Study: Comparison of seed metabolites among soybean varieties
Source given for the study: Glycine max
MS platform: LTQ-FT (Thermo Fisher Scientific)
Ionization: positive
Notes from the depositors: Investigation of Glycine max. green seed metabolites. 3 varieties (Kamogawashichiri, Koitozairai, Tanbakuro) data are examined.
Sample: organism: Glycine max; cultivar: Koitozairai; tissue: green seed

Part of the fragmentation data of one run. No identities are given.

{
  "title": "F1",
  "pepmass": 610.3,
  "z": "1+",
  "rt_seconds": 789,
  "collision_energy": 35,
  "ms2": [[195.1, 1398], [365.3, 1097], [368.2, 1240], [397.2, 9013], [398.2, 2512], [436.2, 1356], [448.3, 9999], [449.3, 2391], [577.3, 2522], [578.4, 806]]
}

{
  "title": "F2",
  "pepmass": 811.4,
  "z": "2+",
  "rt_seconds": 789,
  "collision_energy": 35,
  "ms2": [[665.9, 1251], [666.5, 884], [680.1, 5029], [681.1, 1086], [722.6, 1384], [736.7, 9999], [737.6, 1705], [788.1, 1731], [1164.6, 1750], [1165.6, 1011]]
}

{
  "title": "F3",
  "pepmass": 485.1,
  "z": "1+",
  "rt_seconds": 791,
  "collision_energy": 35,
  "ms2": [[146.2, 1538], [305.1, 747], [323.1, 9999]]
}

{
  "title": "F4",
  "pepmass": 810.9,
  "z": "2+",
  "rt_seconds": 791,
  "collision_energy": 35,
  "ms2": [[665.8, 1021], [666.5, 1372], [680.1, 5473], [681.1, 1108], [722.6, 1494], [736.6, 9999], [737.6, 1692], [788.2, 1658], [1164.6, 2093], [1165.6, 1127]]
}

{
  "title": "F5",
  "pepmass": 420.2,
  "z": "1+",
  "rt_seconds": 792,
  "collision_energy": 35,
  "ms2": [[156.3, 3718], [187.3, 2486], [358.4, 3711], [360.4, 3166], [384.2, 9999], [396.1, 3488], [401.6, 3728], [402.3, 8544], [403.5, 2252], [407.1, 1712]]
}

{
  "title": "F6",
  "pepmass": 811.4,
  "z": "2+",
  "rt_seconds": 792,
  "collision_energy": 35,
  "ms2": [[665.8, 1431], [666.6, 1400], [680.1, 7504], [681.1, 1882], [722.7, 2107], [736.4, 8520], [737.3, 9999], [788.1, 1905], [1164.6, 2585], [1165.6, 1935]]
}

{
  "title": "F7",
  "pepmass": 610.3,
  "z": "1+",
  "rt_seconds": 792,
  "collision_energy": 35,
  "ms2": [[195.1, 1465], [236.2, 810], [365.3, 1422], [368.2, 1015], [397.2, 9999], [398.3, 2038], [436.2, 1044], [448.3, 9037], [449.3, 2178], [577.3, 2120]]
}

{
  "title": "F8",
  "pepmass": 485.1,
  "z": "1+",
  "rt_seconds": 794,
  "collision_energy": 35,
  "ms2": [[146.1, 1503], [305.1, 734], [323.1, 9999]]
}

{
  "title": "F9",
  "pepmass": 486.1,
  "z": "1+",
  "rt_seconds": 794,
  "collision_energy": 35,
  "ms2": [[146.1, 957], [305.0, 571], [323.0, 9999], [324.1, 1278]]
}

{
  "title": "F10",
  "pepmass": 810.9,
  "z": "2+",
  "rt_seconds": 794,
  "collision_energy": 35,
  "ms2": [[666.1, 1782], [680.1, 5512], [681.0, 1054], [722.7, 1407], [736.6, 9999], [737.6, 1838], [787.9, 1092], [1164.6, 1908], [1165.6, 944], [1221.7, 1033]]
}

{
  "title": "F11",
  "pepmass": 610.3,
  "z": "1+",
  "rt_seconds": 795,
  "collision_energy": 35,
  "ms2": [[195.1, 1459], [365.3, 1243], [368.2, 923], [397.2, 9999], [398.3, 2453], [436.2, 1149], [448.3, 9023], [449.3, 2189], [577.4, 2350], [578.4, 898]]
}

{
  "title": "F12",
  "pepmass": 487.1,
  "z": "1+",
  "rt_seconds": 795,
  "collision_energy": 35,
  "ms2": [[146.1, 802], [147.1, 680], [305.2, 277], [306.0, 324], [323.1, 4433], [324.1, 9999], [325.1, 895]]
}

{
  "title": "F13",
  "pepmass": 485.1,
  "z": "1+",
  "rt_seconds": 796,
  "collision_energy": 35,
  "ms2": [[146.1, 1390], [305.0, 694], [323.1, 9999]]
}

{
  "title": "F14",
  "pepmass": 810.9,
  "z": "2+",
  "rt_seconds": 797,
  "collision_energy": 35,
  "ms2": [[666.0, 2505], [679.9, 5322], [680.6, 6508], [722.7, 2583], [736.4, 9999], [737.1, 9579], [788.2, 2961], [1164.6, 3134], [1165.7, 2231], [1221.7, 1444]]
}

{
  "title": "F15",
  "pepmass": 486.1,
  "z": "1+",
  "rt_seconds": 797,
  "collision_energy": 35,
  "ms2": [[146.1, 898], [305.0, 494], [323.1, 9999], [324.2, 1177]]
}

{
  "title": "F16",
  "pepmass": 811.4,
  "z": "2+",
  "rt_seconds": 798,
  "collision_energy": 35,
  "ms2": [[665.9, 886], [680.1, 5727], [681.1, 1294], [722.8, 1734], [736.7, 9999], [737.7, 1623], [788.1, 1678], [1065.5, 1027], [1164.6, 1786], [1165.8, 1008]]
}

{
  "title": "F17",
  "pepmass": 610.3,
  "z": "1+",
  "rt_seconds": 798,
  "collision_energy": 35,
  "ms2": [[195.1, 1224], [365.2, 1286], [368.3, 1186], [396.6, 882], [397.3, 8544], [398.2, 2408], [436.3, 1070], [448.3, 9999], [449.3, 1931], [577.3, 2798]]
}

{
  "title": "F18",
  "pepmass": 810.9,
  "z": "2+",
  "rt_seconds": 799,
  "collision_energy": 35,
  "ms2": [[666.1, 1407], [680.2, 6542], [681.1, 1236], [723.2, 842], [736.6, 9999], [737.6, 2059], [787.8, 1106], [788.7, 895], [1164.6, 1365], [1165.6, 1094]]
}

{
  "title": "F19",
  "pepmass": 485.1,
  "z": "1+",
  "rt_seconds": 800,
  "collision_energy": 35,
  "ms2": [[146.1, 1450], [305.0, 648], [323.1, 9999], [324.1, 253]]
}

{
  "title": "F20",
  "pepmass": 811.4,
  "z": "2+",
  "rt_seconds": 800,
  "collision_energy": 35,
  "ms2": [[666.6, 1555], [680.1, 9130], [681.1, 1666], [722.4, 1991], [736.4, 9999], [737.1, 6962], [787.9, 1494], [1164.5, 2610], [1165.6, 1650], [1221.6, 1691]]
}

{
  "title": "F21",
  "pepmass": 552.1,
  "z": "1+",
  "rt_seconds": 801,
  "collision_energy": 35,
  "ms2": [[231.2, 1131], [306.2, 1116], [317.1, 746], [324.2, 909], [334.1, 9999], [335.1, 1565], [423.1, 6484], [424.1, 1000], [534.4, 864]]
}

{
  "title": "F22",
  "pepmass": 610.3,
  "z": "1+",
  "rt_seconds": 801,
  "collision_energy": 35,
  "ms2": [[195.1, 1452], [365.4, 1099], [368.3, 1023], [397.3, 9320], [398.3, 2685], [436.3, 1301], [448.3, 9999], [449.3, 2517], [577.3, 2326], [578.3, 862]]
}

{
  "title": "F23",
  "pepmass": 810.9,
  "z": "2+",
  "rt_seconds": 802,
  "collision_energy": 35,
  "ms2": [[666.1, 2954], [680.1, 9999], [681.1, 1689], [722.3, 1476], [723.1, 2153], [736.4, 8559], [737.1, 8324], [788.1, 2130], [1164.5, 3027], [1165.6, 2198]]
}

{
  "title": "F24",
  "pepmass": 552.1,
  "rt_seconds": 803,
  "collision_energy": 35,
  "ms2": [[231.2, 939], [306.1, 1395], [317.1, 851], [324.2, 2019], [334.1, 9999], [335.0, 1950], [423.2, 6567], [424.2, 1050], [534.1, 1123], [535.1, 431]]
}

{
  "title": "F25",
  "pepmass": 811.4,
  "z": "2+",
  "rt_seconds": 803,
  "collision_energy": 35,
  "ms2": [[666.2, 1296], [680.1, 5956], [681.1, 1675], [722.7, 1330], [736.6, 9999], [737.6, 2010], [788.2, 2566], [1065.5, 721], [1164.6, 1781], [1165.5, 897]]
}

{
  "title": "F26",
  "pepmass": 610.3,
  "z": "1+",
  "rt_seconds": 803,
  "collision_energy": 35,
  "ms2": [[195.2, 1496], [365.3, 1047], [368.3, 1160], [396.5, 983], [397.3, 9999], [398.3, 2335], [436.2, 1367], [448.3, 9999], [449.3, 2910], [577.4, 2783]]
}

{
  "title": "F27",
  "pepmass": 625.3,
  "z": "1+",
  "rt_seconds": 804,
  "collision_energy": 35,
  "ms2": [[195.2, 614], [265.2, 757], [381.4, 993], [395.4, 2215], [411.3, 1062], [413.3, 5678], [414.3, 755], [593.5, 1351], [607.3, 9999], [608.4, 3989]]
}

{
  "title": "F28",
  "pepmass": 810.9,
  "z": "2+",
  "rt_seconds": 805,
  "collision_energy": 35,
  "ms2": [[666.1, 2993], [680.1, 8920], [681.2, 2401], [722.7, 2281], [736.4, 9032], [737.2, 9999], [788.0, 1858], [1065.6, 1559], [1164.5, 2419], [1165.6, 1649]]
}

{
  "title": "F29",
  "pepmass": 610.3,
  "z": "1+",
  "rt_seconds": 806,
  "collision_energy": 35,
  "ms2": [[195.1, 1572], [236.3, 898], [365.3, 1467], [368.2, 991], [397.2, 9999], [398.2, 2588], [436.3, 1219], [448.3, 9501], [449.3, 2239], [577.3, 2134]]
}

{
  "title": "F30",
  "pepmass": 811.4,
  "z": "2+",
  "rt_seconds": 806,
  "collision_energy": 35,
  "ms2": [[665.8, 1789], [666.7, 2441], [680.1, 9989], [681.1, 1894], [736.4, 9999], [737.1, 9311], [788.5, 1770], [1164.6, 3620], [1165.6, 1739], [1221.7, 1943]]
}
